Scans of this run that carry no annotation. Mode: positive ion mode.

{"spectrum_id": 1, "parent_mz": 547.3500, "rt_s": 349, "mass_to_charge": [211.1855, 267.1518, 306.8983, 309.2280, 340.9433, 359.2548, 375.2940, 387.3729, 403.3489, 405.2889, 407.3855, 415.5021, 417.2773, 418.2414, 431.2996, 432.4343, 433.2681, 443.2268, 449.3246, 452.7253, 459.3453, 469.3506, 470.3302, 471.4065, 487.3311, 488.5260, 489.3928, 494.4123, 503.3077, 511.3792, 512.4090, 528.6401, 529.3879, 530.3513, 538.2122, 538.9745], "RelativeIntensity": [2, 3, 3, 4, 3, 3, 3, 3, 2, 2, 2, 4, 21, 4, 3, 3, 4, 3, 2, 3, 9, 3, 3, 6, 19, 6, 8, 3, 5, 25, 24, 12, 84, 100, 25, 7]}

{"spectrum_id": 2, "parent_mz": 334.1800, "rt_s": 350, "mass_to_charge": [95.1323, 97.0660, 99.1246, 101.1079, 109.1225, 111.1254, 113.1275, 123.1165, 125.1117, 127.0990, 139.0857, 141.1122, 143.1018, 154.8013, 157.0358, 164.1889, 167.0831, 169.1460, 171.0890, 174.1378, 178.1709, 183.1608, 187.1373, 204.2290, 206.1697, 238.1064, 239.2844, 243.3073, 267.2380, 274.2105, 298.1627, 299.0871, 306.2338, 316.1824, 317.1491, 325.7124], "RelativeIntensity": [12, 29, 13, 29, 19, 10, 27, 12, 7, 5, 4, 9, 4, 8, 21, 4, 12, 28, 30, 6, 4, 6, 7, 10, 5, 7, 4, 5, 5, 16, 11, 11, 11, 63, 100, 4]}

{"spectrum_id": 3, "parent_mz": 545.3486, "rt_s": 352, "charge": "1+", "mass_to_charge": [124.9716, 136.0285, 229.2318, 239.1007, 243.1538, 267.2760, 284.1501, 288.3416, 309.3242, 349.1622, 350.3054, 367.2621, 372.3678, 384.2067, 387.3515, 395.3913, 415.2559, 427.3310, 435.0799, 447.2349, 452.9887, 457.4434, 469.3103, 471.3408, 478.8448, 481.4205, 483.2224, 485.2477, 507.1527, 509.3437, 510.4557, 515.1533, 517.5847, 526.3228, 527.4261, 528.3724], "RelativeIntensity": [17, 18, 14, 11, 14, 17, 8, 8, 14, 10, 13, 19, 11, 8, 25, 8, 21, 9, 8, 10, 15, 10, 22, 12, 18, 14, 15, 24, 12, 20, 11, 11, 10, 11, 68, 100]}

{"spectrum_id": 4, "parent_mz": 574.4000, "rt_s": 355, "mass_to_charge": [167.0748, 169.0953, 195.0771, 295.1902, 325.2152, 327.0036, 355.3669, 359.1531, 395.4813, 396.4591, 401.2622, 416.1346, 441.2995, 443.4318, 444.2647, 445.4043, 460.2981, 486.4728, 487.2666, 496.2173, 497.3845, 498.7148, 503.0460, 514.2656, 515.3359, 516.3270, 521.3862, 523.1974, 524.5173, 525.3538, 529.3240, 539.3391, 555.7454, 556.4232, 557.3437, 566.1564], "RelativeIntensity": [4, 5, 5, 5, 4, 4, 4, 4, 4, 6, 7, 4, 3, 4, 6, 5, 5, 3, 5, 4, 9, 4, 4, 7, 4, 5, 8, 6, 6, 4, 6, 45, 13, 79, 100, 5]}

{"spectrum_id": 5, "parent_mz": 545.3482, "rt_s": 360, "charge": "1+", "mass_to_charge": [123.0405, 169.1582, 184.1238, 185.1364, 215.2744, 267.1522, 271.3013, 289.2683, 294.3362, 307.1447, 329.0173, 337.9045, 345.1779, 355.1411, 357.0382, 384.4285, 412.4133, 415.3232, 425.3670, 428.3437, 439.3931, 457.2598, 468.2912, 471.2748, 478.2235, 485.1208, 487.4056, 489.3300, 499.3242, 509.4437, 510.4624, 513.2740, 526.3267, 527.4302, 528.3552, 530.0295], "RelativeIntensity": [8, 8, 11, 15, 6, 7, 7, 11, 8, 7, 14, 5, 6, 14, 8, 6, 7, 19, 7, 8, 5, 19, 9, 8, 9, 17, 18, 14, 5, 6, 15, 5, 19, 100, 65, 9]}

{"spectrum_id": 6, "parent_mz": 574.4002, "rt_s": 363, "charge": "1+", "mass_to_charge": [157.0551, 181.1468, 255.2196, 281.2872, 283.2100, 313.2627, 327.3364, 329.2133, 401.3926, 430.7262, 444.3320, 453.2248, 459.3402, 469.4920, 473.2248, 481.0542, 482.0731, 483.1441, 485.1456, 487.3672, 488.4531, 497.3343, 499.5200, 507.8356, 511.6101, 513.6054, 515.5409, 516.4702, 521.3603, 523.3998, 537.6381, 539.3455, 542.1718, 555.7486, 556.5231, 557.4069], "RelativeIntensity": [7, 9, 7, 7, 6, 7, 5, 5, 15, 7, 11, 6, 9, 7, 6, 84, 22, 5, 10, 37, 7, 10, 9, 8, 9, 6, 6, 5, 10, 5, 7, 68, 6, 17, 44, 100]}

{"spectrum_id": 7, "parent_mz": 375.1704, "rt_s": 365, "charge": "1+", "mass_to_charge": [263.0464, 319.1089, 375.1714], "RelativeIntensity": [67, 100, 42]}

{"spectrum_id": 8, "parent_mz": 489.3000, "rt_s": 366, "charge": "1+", "mass_to_charge": [376.1918, 377.1729, 432.3597, 433.2669, 471.4130, 472.3763], "RelativeIntensity": [3, 5, 21, 60, 16, 100]}

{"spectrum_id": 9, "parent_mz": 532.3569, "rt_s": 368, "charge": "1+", "mass_to_charge": [403.3403, 431.2159, 487.2868, 515.3732], "RelativeIntensity": [2, 19, 95, 100]}

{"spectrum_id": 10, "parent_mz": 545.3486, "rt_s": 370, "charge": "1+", "mass_to_charge": [160.1129, 184.9943, 257.2545, 283.2381, 287.2203, 291.2059, 315.2537, 335.1245, 337.2933, 342.7487, 351.1647, 357.1524, 359.4274, 361.3451, 371.3468, 385.3239, 389.2609, 391.0932, 413.4458, 415.0927, 417.3477, 446.1870, 457.1632, 471.4564, 473.3871, 485.4258, 486.5552, 487.5403, 498.6871, 508.9621, 510.3033, 511.4200, 515.3043, 527.3826, 528.4675, 534.3676], "RelativeIntensity": [22, 8, 10, 8, 8, 20, 9, 15, 27, 25, 11, 9, 27, 11, 20, 33, 10, 10, 17, 7, 8, 17, 25, 14, 20, 8, 19, 65, 17, 23, 73, 24, 10, 100, 37, 51]}

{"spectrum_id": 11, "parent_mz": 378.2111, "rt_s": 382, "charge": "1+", "mass_to_charge": [85.0704, 95.1136, 97.1244, 99.0471, 101.1255, 111.1235, 113.0385, 115.0354, 117.0976, 123.0811, 125.0150, 131.1375, 137.0856, 141.0254, 142.0064, 155.1260, 157.0232, 159.1452, 165.2110, 169.0653, 177.2254, 231.1927, 248.1507, 264.0990, 289.2860, 290.2479, 318.2159, 320.2442, 327.2329, 332.3015, 336.2707, 342.2775, 343.1416, 359.3240, 360.2162, 361.1869], "RelativeIntensity": [18, 19, 43, 56, 21, 18, 40, 47, 7, 33, 11, 10, 11, 25, 14, 12, 44, 11, 9, 8, 9, 7, 38, 7, 7, 19, 25, 10, 7, 15, 13, 15, 14, 8, 100, 65]}

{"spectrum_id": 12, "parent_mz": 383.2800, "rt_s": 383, "mass_to_charge": [271.1607, 295.1996, 323.3110, 365.2544], "RelativeIntensity": [100, 2, 2, 11]}

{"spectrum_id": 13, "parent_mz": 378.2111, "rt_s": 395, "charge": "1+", "mass_to_charge": [83.0773, 85.1016, 95.1023, 99.0347, 101.0635, 109.1501, 111.0709, 113.1272, 115.0891, 123.1227, 125.1169, 137.1831, 139.1104, 141.0564, 142.1329, 151.1897, 155.2011, 157.1308, 159.0242, 171.1396, 179.0101, 195.1297, 220.0798, 248.2234, 289.2856, 290.1257, 318.2022, 319.1189, 320.2150, 332.1513, 336.1321, 342.1444, 343.2549, 359.3215, 360.2756, 361.2235], "RelativeIntensity": [10, 10, 22, 59, 29, 12, 16, 39, 36, 24, 8, 8, 8, 24, 10, 8, 12, 40, 10, 13, 7, 12, 8, 20, 8, 10, 21, 7, 9, 7, 8, 12, 13, 17, 100, 57]}

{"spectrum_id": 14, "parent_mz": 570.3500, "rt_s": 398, "mass_to_charge": [104.1066, 105.1099, 167.9803, 184.0730, 185.0768, 186.0774, 304.1644, 509.2030, 551.3303, 552.3323, 570.3455], "RelativeIntensity": [43, 8, 4, 100, 26, 13, 2, 10, 6, 9, 28]}

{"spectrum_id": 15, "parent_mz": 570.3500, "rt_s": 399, "mass_to_charge": [184.0781, 185.0757, 551.3748, 552.3654, 553.4221], "RelativeIntensity": [21, 6, 100, 53, 9]}

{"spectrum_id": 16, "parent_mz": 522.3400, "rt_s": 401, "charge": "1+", "mass_to_charge": [104.1067, 125.0000, 184.0729, 185.0766, 186.0772, 504.3349], "RelativeIntensity": [4, 2, 100, 38, 27, 3]}

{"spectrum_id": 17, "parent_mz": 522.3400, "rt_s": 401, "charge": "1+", "mass_to_charge": [184.0536, 185.0527, 186.0371, 502.3141, 503.4774, 504.3397, 505.0815], "RelativeIntensity": [82, 33, 21, 4, 25, 100, 4]}

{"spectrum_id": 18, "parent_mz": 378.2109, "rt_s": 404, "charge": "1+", "mass_to_charge": [83.1129, 95.0792, 97.0738, 99.0476, 111.1334, 113.0527, 115.0167, 123.1555, 129.1307, 131.1689, 139.1427, 141.0913, 142.1694, 155.1496, 157.0514, 171.0381, 181.1773, 184.9943, 195.0100, 218.1544, 222.1555, 231.1333, 248.1392, 249.2345, 290.2737, 311.2819, 318.2395, 319.3335, 320.2853, 330.3213, 341.3037, 342.4130, 343.3130, 350.4045, 360.2780, 361.2097], "RelativeIntensity": [8, 16, 35, 43, 26, 32, 51, 32, 13, 12, 10, 40, 11, 21, 31, 10, 11, 5, 10, 6, 6, 7, 30, 14, 7, 6, 22, 8, 9, 5, 5, 15, 8, 7, 100, 94]}

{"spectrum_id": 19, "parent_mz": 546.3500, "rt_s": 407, "mass_to_charge": [104.1066, 105.1099, 184.0730, 185.0767, 186.0773, 528.3340, 546.3433], "RelativeIntensity": [45, 13, 100, 33, 19, 13, 39]}

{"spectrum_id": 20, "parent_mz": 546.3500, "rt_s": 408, "mass_to_charge": [184.0839, 185.0946, 186.0650, 526.4712, 527.3873, 528.3480, 529.3462], "RelativeIntensity": [26, 8, 2, 3, 100, 60, 8]}

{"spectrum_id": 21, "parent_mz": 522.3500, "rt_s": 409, "mass_to_charge": [104.1067, 105.1099, 184.0731, 185.0767, 186.0774, 503.3323, 504.3344, 522.3448], "RelativeIntensity": [41, 12, 100, 36, 22, 5, 13, 43]}

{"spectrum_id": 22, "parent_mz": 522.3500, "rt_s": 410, "mass_to_charge": [184.1407, 185.0970, 502.8165, 503.4688, 504.3553], "RelativeIntensity": [24, 7, 4, 100, 27]}

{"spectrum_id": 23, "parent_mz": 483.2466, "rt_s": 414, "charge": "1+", "mass_to_charge": [104.1067, 105.1099, 146.9816, 184.0730, 185.0766, 258.1099, 299.2577, 337.2732, 359.2551, 439.2212, 464.3127, 483.2476], "RelativeIntensity": [33, 2, 34, 90, 6, 2, 3, 18, 2, 4, 7, 100]}

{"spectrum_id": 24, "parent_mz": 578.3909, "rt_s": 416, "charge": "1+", "mass_to_charge": [519.3587, 520.3535, 543.3263, 559.4514, 560.4112, 561.4009, 569.4271], "RelativeIntensity": [3, 100, 4, 2, 5, 7, 4]}

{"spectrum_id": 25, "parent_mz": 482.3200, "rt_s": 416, "mass_to_charge": [104.1327, 146.9856, 184.1018, 337.3031, 359.3376, 464.4007, 465.4417], "RelativeIntensity": [11, 3, 24, 2, 3, 100, 4]}

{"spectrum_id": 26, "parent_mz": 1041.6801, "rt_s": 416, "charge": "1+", "mass_to_charge": [104.1067, 105.1099, 124.9996, 184.0730, 185.0767, 186.0771, 258.1081, 502.3276, 503.3315, 504.3354, 520.3389, 521.3424, 522.3443], "RelativeIntensity": [59, 9, 3, 100, 17, 5, 3, 6, 8, 5, 32, 53, 33]}

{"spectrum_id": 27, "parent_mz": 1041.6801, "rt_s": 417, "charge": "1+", "mass_to_charge": [502.3365, 503.3501, 504.3160, 520.3660, 521.3411, 522.3240, 534.3623, 535.3362, 536.4340, 623.4560, 624.4528, 625.4735, 982.6542, 1023.7268], "RelativeIntensity": [11, 15, 7, 73, 100, 57, 6, 7, 5, 26, 44, 34, 2, 2]}

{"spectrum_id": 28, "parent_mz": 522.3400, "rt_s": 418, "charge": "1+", "mass_to_charge": [104.1067, 105.1099, 184.0731, 185.0768, 186.0775, 504.3344, 522.3447], "RelativeIntensity": [43, 14, 100, 39, 27, 11, 28]}

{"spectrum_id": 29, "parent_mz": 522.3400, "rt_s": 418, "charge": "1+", "mass_to_charge": [184.1065, 185.0976, 186.1024, 502.4581, 503.4267, 504.3983], "RelativeIntensity": [18, 8, 5, 4, 15, 100]}

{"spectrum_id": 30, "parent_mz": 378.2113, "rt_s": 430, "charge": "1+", "mass_to_charge": [83.0970, 93.1144, 97.1045, 99.0600, 101.1128, 111.0795, 113.0783, 115.1551, 121.1345, 123.1457, 125.1551, 137.1194, 139.1534, 141.1051, 153.1687, 157.0781, 159.1421, 177.1565, 181.1223, 191.1782, 195.0538, 196.2443, 231.2166, 248.1118, 272.3087, 290.2428, 300.3726, 301.3084, 318.3220, 332.3244, 334.2142, 342.1667, 343.1952, 359.3159, 360.2787, 361.1772], "RelativeIntensity": [7, 7, 34, 50, 17, 21, 37, 30, 5, 25, 6, 8, 7, 32, 9, 42, 9, 5, 6, 7, 12, 5, 9, 34, 6, 15, 6, 6, 12, 13, 11, 11, 16, 18, 100, 75]}

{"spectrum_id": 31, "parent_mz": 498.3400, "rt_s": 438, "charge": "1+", "mass_to_charge": [104.1065, 184.0730, 185.0766, 186.0775, 480.3372], "RelativeIntensity": [3, 100, 39, 31, 3]}

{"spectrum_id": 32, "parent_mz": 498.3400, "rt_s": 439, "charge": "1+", "mass_to_charge": [184.0399, 185.0496, 186.0388, 478.3735, 479.3533, 480.3420, 481.3688], "RelativeIntensity": [79, 33, 22, 4, 42, 100, 3]}

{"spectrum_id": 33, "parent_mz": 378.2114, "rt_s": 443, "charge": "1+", "mass_to_charge": [97.1349, 99.0458, 101.1099, 109.1399, 111.0527, 113.1062, 115.0682, 123.0329, 125.0557, 131.0225, 136.9958, 139.1525, 141.1688, 142.1839, 151.1942, 155.1516, 157.1439, 195.0679, 231.1099, 248.1351, 290.2424, 295.3022, 301.2204, 317.2344, 318.1734, 320.2440, 322.1369, 332.2913, 333.2017, 336.3046, 342.3338, 343.2973, 359.2833, 360.2343, 361.2350, 369.2665], "RelativeIntensity": [39, 56, 18, 9, 40, 35, 45, 34, 7, 8, 10, 8, 33, 9, 9, 13, 48, 14, 12, 47, 9, 8, 18, 8, 20, 16, 7, 8, 8, 7, 18, 28, 27, 100, 60, 13]}

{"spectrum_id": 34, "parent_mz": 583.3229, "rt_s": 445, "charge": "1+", "mass_to_charge": [121.0615, 123.0413, 123.0798, 137.0572, 155.0101, 179.0690, 179.1039, 181.0828, 183.0627, 184.0731, 185.0764, 186.0773, 193.0819, 195.0991, 198.0889, 209.0783, 221.1159, 223.0941, 235.0946, 237.1111, 239.0877, 251.1265, 253.1043, 261.1154, 267.1208, 281.0967, 281.1342, 293.1345, 295.1523, 309.1338, 323.1440, 339.1757, 351.1778, 381.1919, 393.1922, 453.2155], "RelativeIntensity": [5, 29, 5, 8, 12, 7, 8, 10, 5, 100, 36, 20, 6, 17, 10, 18, 7, 11, 5, 16, 6, 10, 6, 6, 12, 5, 8, 6, 5, 5, 6, 8, 7, 5, 5, 7]}

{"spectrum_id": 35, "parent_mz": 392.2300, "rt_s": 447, "mass_to_charge": [97.1216, 99.0933, 101.1221, 111.0423, 113.1275, 115.0041, 123.0066, 125.0734, 126.0907, 137.1049, 148.9651, 157.1397, 167.1084, 169.0652, 171.2190, 195.2472, 235.1841, 237.2282, 243.0984, 262.2089, 279.2213, 280.1657, 304.3067, 329.3096, 331.3546, 332.2321, 333.2540, 341.0953, 346.2771, 356.3523, 357.1573, 363.8048, 373.3494, 374.2867, 375.2290, 384.2868], "RelativeIntensity": [17, 23, 8, 7, 30, 13, 17, 7, 6, 6, 14, 17, 13, 9, 7, 11, 5, 6, 6, 12, 10, 19, 7, 9, 7, 13, 7, 7, 9, 8, 35, 6, 19, 94, 100, 10]}

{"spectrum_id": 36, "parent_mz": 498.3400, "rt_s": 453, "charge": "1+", "mass_to_charge": [104.1067, 105.1099, 184.0730, 185.0766, 186.0774, 479.3317, 480.3339, 498.3454], "RelativeIntensity": [39, 12, 100, 36, 22, 3, 7, 11]}

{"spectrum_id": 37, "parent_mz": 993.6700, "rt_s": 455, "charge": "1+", "mass_to_charge": [104.1067, 105.1099, 124.9997, 184.0731, 185.0767, 186.0775, 258.1099, 478.3287, 479.3320, 480.3347, 496.3395, 497.3427, 498.3449], "RelativeIntensity": [62, 11, 3, 100, 20, 6, 3, 9, 11, 7, 43, 62, 42]}

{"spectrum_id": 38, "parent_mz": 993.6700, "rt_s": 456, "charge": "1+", "mass_to_charge": [478.3905, 479.3851, 480.3620, 496.3995, 497.3777, 498.3310, 510.4097, 511.3830, 512.3596, 599.4903, 600.4843, 601.4658, 934.6817], "RelativeIntensity": [12, 15, 8, 71, 100, 56, 5, 7, 4, 24, 46, 33, 2]}

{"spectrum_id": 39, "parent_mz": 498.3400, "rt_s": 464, "mass_to_charge": [104.1066, 105.1098, 184.0729, 185.0766, 186.0774, 315.2832, 480.3339, 498.3443], "RelativeIntensity": [45, 16, 100, 42, 35, 2, 14, 54]}

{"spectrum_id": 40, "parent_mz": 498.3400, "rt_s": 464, "mass_to_charge": [104.1242, 105.1032, 184.0918, 185.0950, 186.0760, 478.4847, 479.4200, 480.4196, 481.3846, 498.3440], "RelativeIntensity": [7, 3, 21, 8, 5, 5, 39, 100, 4, 10]}

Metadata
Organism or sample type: Homo sapiens
MS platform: LTQ Velos ETD
Method: LC-MS/MS lipidomics, positive mode
Material: blood plasma
Project: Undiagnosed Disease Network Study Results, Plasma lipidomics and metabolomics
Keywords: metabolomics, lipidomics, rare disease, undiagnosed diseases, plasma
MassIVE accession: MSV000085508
